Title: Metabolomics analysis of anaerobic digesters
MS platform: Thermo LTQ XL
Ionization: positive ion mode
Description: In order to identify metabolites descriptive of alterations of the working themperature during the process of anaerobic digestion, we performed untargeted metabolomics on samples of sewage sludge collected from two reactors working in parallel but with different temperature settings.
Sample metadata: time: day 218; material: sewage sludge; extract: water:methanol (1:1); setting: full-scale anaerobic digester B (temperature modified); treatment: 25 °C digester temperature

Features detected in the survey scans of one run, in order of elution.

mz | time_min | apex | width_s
354.941 | 21.46 | 7.5e3 | 7
146.093 | 21.50 | 3.5e4 | 5
104.992 | 21.50 | 1.6e4 | 16
330.336 | 21.50 | 1.2e4 | 13
66.148 | 21.50 | 1.1e4 | 137
114.892 | 21.50 | 1.1e4 | 41
222.163 | 21.50 | 9.2e3 | 14
81.987 | 21.52 | 2.4e4 | 26
105.042 | 21.52 | 1.6e4 | 13
83.060 | 21.52 | 8.5e3 | 52
114.893 | 21.52 | 7.6e3 | 7
165.115 | 21.55 | 1.5e4 | 30
326.067 | 21.55 | 1.2e4 | 25
325.072 | 21.58 | 1.5e4 | 14
309.098 | 21.58 | 8.2e3 | 17
60.044 | 21.59 | 4.3e5 | 8
114.091 | 21.59 | 1.7e4 | 14
164.080 | 21.59 | 1.5e4 | 17
286.120 | 21.62 | 2.0e4 | 63
81.044 | 21.64 | 1.1e4 | 33
96.921 | 21.64 | 9.5e3 | 13
247.209 | 21.64 | 7.6e3 | 11
278.955 | 21.65 | 8.2e3 | 13
268.096 | 21.67 | 2.2e4 | 5
166.115 | 21.67 | 1.5e4 | 6
98.975 | 21.67 | 1.1e4 | 18
406.202 | 21.67 | 8.9e3 | 17
131.162 | 21.67 | 7.9e3 | 21
155.154 | 21.67 | 7.4e3 | 17
164.106 | 21.68 | 6.7e4 | 9
204.016 | 21.68 | 9.8e3 | 14
146.093 | 21.70 | 2.4e4 | 12
104.992 | 21.70 | 1.5e4 | 20
546.399 | 21.70 | 9.8e3 | 19
267.171 | 21.70 | 9.7e3 | 52
165.109 | 21.73 | 3.2e5 | 5
256.965 | 21.73 | 1.1e4 | 7
256.973 | 21.73 | 1.1e4 | 12
243.287 | 21.73 | 8.4e3 | 18
193.144 | 21.73 | 8.3e3 | 19
503.376 | 21.73 | 7.6e3 | 8
166.106 | 21.74 | 1.8e5 | 26
164.171 | 21.74 | 2.5e4 | 26
146.094 | 21.76 | 2.2e4 | 5
81.987 | 21.76 | 2.0e4 | 14
199.180 | 21.76 | 1.2e4 | 9
183.047 | 21.76 | 1.1e4 | 9
83.060 | 21.76 | 1.0e4 | 76
164.106 | 21.79 | 8.1e4 | 5
64.015 | 21.80 | 4.1e5 | 7
288.117 | 21.80 | 1.7e4 | 28
306.263 | 21.80 | 1.1e4 | 32
194.117 | 21.80 | 8.0e3 | 25
165.109 | 21.82 | 2.9e5 | 5
268.096 | 21.82 | 2.4e4 | 4
309.099 | 21.82 | 7.4e3 | 13
326.065 | 21.83 | 9.9e3 | 5
241.049 | 21.83 | 8.5e3 | 8
222.163 | 21.85 | 8.9e3 | 42
81.988 | 21.86 | 2.3e4 | 6
65.019 | 21.86 | 8.3e3 | 5
507.328 | 21.88 | 1.1e4 | 20
326.067 | 21.88 | 1.1e4 | 32
164.119 | 21.89 | 1.6e4 | 15
358.367 | 21.89 | 1.2e4 | 28
120.966 | 21.91 | 1.8e4 | 6
218.996 | 21.91 | 1.1e4 | 6
123.091 | 21.92 | 3.4e5 | 6
124.086 | 21.92 | 9.8e3 | 110
263.178 | 21.92 | 8.1e3 | 6
165.109 | 21.94 | 2.9e5 | 12
164.079 | 21.95 | 1.2e4 | 9
123.091 | 21.97 | 4.3e5 | 8
64.015 | 21.97 | 4.2e5 | 13
219.017 | 21.97 | 2.1e4 | 19
81.987 | 21.97 | 2.0e4 | 7
146.094 | 21.97 | 1.6e4 | 21
326.069 | 21.98 | 7.7e3 | 5
130.058 | 22.00 | 7.4e3 | 15
166.114 | 22.01 | 1.7e4 | 43
104.992 | 22.01 | 1.7e4 | 18
183.047 | 22.01 | 1.1e4 | 24
166.116 | 22.01 | 9.7e3 | 23
172.152 | 22.01 | 9.1e3 | 18
81.987 | 22.04 | 2.3e4 | 7
114.091 | 22.04 | 1.4e4 | 22
164.140 | 22.04 | 1.2e4 | 13
158.985 | 22.04 | 8.3e3 | 14
164.106 | 22.06 | 7.7e4 | 6
59.060 | 22.06 | 3.2e4 | 29
286.106 | 22.06 | 1.6e4 | 37
101.071 | 22.07 | 8.6e4 | 126
167.110 | 22.07 | 1.0e4 | 43
64.015 | 22.10 | 3.6e5 | 17
224.128 | 22.10 | 1.1e4 | 24
330.336 | 22.10 | 8.8e3 | 5
164.118 | 22.12 | 1.8e4 | 11
146.094 | 22.12 | 7.9e3 | 5
243.287 | 22.12 | 7.7e3 | 13
164.171 | 22.13 | 1.9e4 | 20
105.042 | 22.13 | 1.6e4 | 23
207.159 | 22.13 | 9.1e3 | 54
120.966 | 22.15 | 1.9e4 | 5
302.305 | 22.16 | 1.2e4 | 20
95.060 | 22.16 | 8.8e3 | 24
67.029 | 22.18 | 7.7e3 | 10
60.044 | 22.19 | 3.9e5 | 6
281.188 | 22.19 | 7.5e3 | 7
81.988 | 22.21 | 2.0e4 | 22
146.099 | 22.21 | 1.2e4 | 80
165.109 | 22.24 | 3.1e5 | 22
287.116 | 22.24 | 1.2e5 | 282
104.992 | 22.24 | 1.5e4 | 8
151.096 | 22.24 | 7.4e3 | 14
164.106 | 22.25 | 7.4e4 | 13
286.122 | 22.27 | 1.2e4 | 8
105.042 | 22.27 | 1.1e4 | 13
164.079 | 22.28 | 1.8e4 | 24
164.119 | 22.28 | 1.8e4 | 23
96.921 | 22.28 | 1.4e4 | 6
123.091 | 22.30 | 4.1e5 | 24
479.279 | 22.30 | 8.3e3 | 6
104.107 | 22.31 | 1.1e4 | 57
164.094 | 22.31 | 8.5e3 | 26
328.320 | 22.31 | 7.6e3 | 28
64.015 | 22.36 | 3.2e5 | 3
326.067 | 22.36 | 1.6e4 | 9
194.117 | 22.36 | 1.0e4 | 17
217.104 | 22.36 | 7.9e3 | 35
281.189 | 22.37 | 8.2e3 | 5
247.209 | 22.37 | 7.6e3 | 25
60.044 | 22.39 | 3.8e5 | 5
64.015 | 22.44 | 3.9e5 | 12
120.966 | 22.44 | 2.1e4 | 12
146.095 | 22.44 | 1.5e4 | 11
288.117 | 22.44 | 1.2e4 | 39
165.109 | 22.45 | 2.9e5 | 12
74.096 | 22.45 | 1.0e5 | 102
164.114 | 22.47 | 5.6e4 | 7
112.895 | 22.48 | 2.1e4 | 18
325.073 | 22.48 | 1.7e4 | 36
111.091 | 22.48 | 7.9e3 | 13
164.089 | 22.50 | 9.0e3 | 12
146.093 | 22.53 | 1.8e4 | 5
204.141 | 22.53 | 1.4e4 | 13
81.044 | 22.53 | 9.3e3 | 45
60.044 | 22.54 | 4.2e5 | 8
268.103 | 22.54 | 1.2e4 | 14
372.347 | 22.54 | 1.1e4 | 16
482.404 | 22.54 | 7.7e3 | 20
164.107 | 22.57 | 7.9e4 | 17
123.091 | 22.59 | 3.8e5 | 3
286.125 | 22.59 | 8.2e3 | 10
64.015 | 22.60 | 3.3e5 | 8
81.987 | 22.60 | 2.3e4 | 18
165.965 | 22.60 | 8.0e3 | 30
165.109 | 22.62 | 3.1e5 | 4
105.042 | 22.62 | 1.2e4 | 24
289.113 | 22.62 | 7.9e3 | 21
131.162 | 22.62 | 7.5e3 | 37
158.996 | 22.63 | 1.6e4 | 36
286.106 | 22.63 | 1.5e4 | 35
61.048 | 22.63 | 8.0e3 | 12
60.057 | 22.66 | 9.1e3 | 28
123.091 | 22.68 | 3.6e5 | 6
101.071 | 22.68 | 8.8e4 | 74
96.921 | 22.68 | 1.3e4 | 13
164.106 | 22.69 | 5.8e4 | 7
242.087 | 22.69 | 1.3e4 | 31
391.284 | 22.69 | 1.0e4 | 27
201.026 | 22.69 | 1.0e4 | 10
80.993 | 22.71 | 8.1e3 | 22
212.086 | 22.72 | 1.3e4 | 51
207.159 | 22.74 | 8.6e3 | 50
268.097 | 22.75 | 1.7e4 | 4
268.103 | 22.75 | 1.2e4 | 25
60.044 | 22.77 | 3.9e5 | 16
459.350 | 22.77 | 1.1e4 | 29
281.189 | 22.77 | 7.9e3 | 14
64.015 | 22.78 | 3.4e5 | 9
165.109 | 22.80 | 2.9e5 | 11
140.001 | 22.80 | 8.0e4 | 56
74.096 | 22.80 | 7.9e4 | 34
112.895 | 22.80 | 2.3e4 | 31
124.094 | 22.80 | 1.3e4 | 41
114.892 | 22.80 | 8.9e3 | 58
286.099 | 22.80 | 7.7e3 | 6
64.015 | 22.83 | 3.2e5 | 4
120.966 | 22.83 | 2.1e4 | 20
164.140 | 22.83 | 1.6e4 | 10
218.033 | 22.84 | 9.9e3 | 21
151.096 | 22.84 | 8.2e3 | 26
358.368 | 22.86 | 1.1e4 | 29
164.125 | 22.86 | 8.9e3 | 17
123.091 | 22.87 | 3.5e5 | 4
112.896 | 22.87 | 1.5e4 | 5
104.992 | 22.87 | 1.3e4 | 47
165.109 | 22.89 | 2.9e5 | 5
166.106 | 22.89 | 1.8e5 | 69
146.093 | 22.89 | 2.3e4 | 7
